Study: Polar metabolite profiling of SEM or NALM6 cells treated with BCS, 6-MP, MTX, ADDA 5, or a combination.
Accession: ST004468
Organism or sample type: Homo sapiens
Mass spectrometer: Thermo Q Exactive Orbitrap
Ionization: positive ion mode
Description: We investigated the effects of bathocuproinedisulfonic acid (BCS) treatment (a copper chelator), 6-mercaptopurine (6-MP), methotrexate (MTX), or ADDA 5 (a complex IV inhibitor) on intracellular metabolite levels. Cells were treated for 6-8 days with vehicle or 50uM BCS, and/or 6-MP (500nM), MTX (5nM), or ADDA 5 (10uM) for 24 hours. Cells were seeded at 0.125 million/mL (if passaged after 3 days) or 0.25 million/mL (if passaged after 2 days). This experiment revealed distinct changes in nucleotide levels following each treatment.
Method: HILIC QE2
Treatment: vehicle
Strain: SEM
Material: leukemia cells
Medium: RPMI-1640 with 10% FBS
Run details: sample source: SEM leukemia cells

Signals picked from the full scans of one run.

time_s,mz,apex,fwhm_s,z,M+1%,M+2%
467,84.064,1.2e5,16,-,-,-
467,240.050,1.0e5,21,-,-,-
470,156.029,1.2e6,37,-,-,-
470,231.030,2.5e5,31,-,-,-
470,286.055,2.0e5,19,-,-,-
470,329.047,1.7e5,15,-,-,-
470,379.086,1.7e5,15,-,-,-
470,170.045,1.5e5,13,-,-,-
472,191.102,1.0e6,49,-,-,-
472,117.066,9.8e5,15,-,-,-
472,114.066,9.5e5,15,-,-,-
472,131.082,8.1e5,15,-,-,-
472,143.082,7.0e5,16,-,-,-
472,161.092,6.4e5,16,-,-,-
472,89.071,6.0e5,18,-,-,-
472,117.074,6.0e5,9,-,-,-
472,215.103,3.5e5,16,-,-,-
472,124.099,3.4e5,10,-,-,-
472,108.056,2.9e5,19,-,-,-
472,86.096,2.0e5,12,-,-,-
472,72.081,1.7e5,22,-,-,-
472,222.135,1.3e5,22,-,-,-
472,82.065,1.1e5,16,-,-,-
472,96.044,1.0e5,22,-,-,-
473,230.113,8.6e5,21,-,-,-
473,256.056,3.8e5,16,-,-,-
473,145.100,3.7e5,16,-,-,-
473,134.071,3.0e5,22,-,-,-
473,255.043,1.3e5,13,-,-,-
473,123.092,1.2e5,22,-,-,-
473,224.103,1.1e5,18,-,-,-
473,151.061,1.0e5,15,-,-,-
475,125.082,9.8e5,22,-,-,-
475,104.071,9.2e5,24,-,-,-
475,164.055,6.6e5,6,-,-,-
475,89.035,6.4e5,19,-,-,-
475,122.081,6.0e5,13,-,-,-
475,192.124,4.4e5,9,-,-,-
475,275.106,3.3e5,16,1,29,-
475,290.086,3.2e5,22,-,-,-
475,204.124,2.5e5,59,-,-,-
475,246.001,1.8e5,30,-,-,-
475,308.069,1.3e5,27,-,-,-
475,231.135,1.3e5,13,-,-,-
475,136.051,1.3e5,54,-,-,-
475,169.145,1.3e5,25,-,-,-
475,231.061,1.0e5,24,-,-,-
476,119.082,1.1e6,12,-,-,-
476,87.055,1.1e6,10,-,-,-
476,115.087,8.9e5,13,-,-,-
476,138.103,8.6e5,24,-,-,-
476,130.098,8.5e5,15,-,-,-
476,165.113,7.9e5,22,-,-,-
476,86.084,6.1e5,12,-,-,-
476,75.055,6.0e5,10,-,-,-
476,100.087,5.8e5,22,-,-,-
476,190.109,5.6e5,37,-,-,-
476,109.076,4.9e5,13,-,-,-
476,183.124,3.6e5,21,-,-,-
476,167.129,3.2e5,22,-,-,-
476,194.140,2.8e5,9,-,-,-
476,96.056,2.7e5,22,-,-,-
476,114.103,2.3e5,22,-,-,-
476,82.053,2.3e5,21,-,-,-
476,146.092,2.2e5,15,-,-,-
476,180.124,2.1e5,37,-,-,-
476,140.118,1.8e5,21,-,-,-
476,210.135,1.6e5,16,-,-,-
476,179.129,1.6e5,10,-,-,-
478,418.960,4.0e5,10,-,-,-
478,243.097,2.9e5,16,-,-,-
478,814.932,2.6e5,16,-,-,-
478,474.053,1.5e5,12,-,-,-
478,216.061,1.4e5,9,-,-,-
478,408.031,1.2e5,12,-,-,-
478,316.113,1.0e5,24,-,-,-
479,217.045,1.0e6,15,-,-,-
479,127.087,6.2e5,13,-,-,-
479,359.108,4.6e5,22,-,-,-
479,124.051,3.5e5,21,-,-,-
479,232.119,2.8e5,34,-,-,-
479,214.119,1.9e5,19,-,-,-
479,141.102,1.7e5,12,-,-,-
479,191.164,1.4e5,61,-,-,-
479,259.130,1.2e5,12,-,-,-
481,301.102,1.3e5,18,-,-,-
484,135.055,1.8e5,24,-,-,-
484,346.087,1.7e5,10,-,-,-
488,172.060,1.0e6,22,-,-,-
488,230.066,9.1e5,13,-,-,-
488,234.097,7.6e5,30,-,-,-
488,144.066,7.0e5,40,-,-,-
488,262.092,6.4e5,18,-,-,-
488,348.092,5.9e5,15,-,-,-
488,287.087,5.5e5,18,-,-,-
488,247.129,4.7e5,10,-,-,-
488,286.103,4.6e5,18,-,-,-
488,252.108,4.4e5,40,-,-,-
488,251.095,3.8e5,22,-,-,-
488,213.087,3.6e5,56,-,-,-
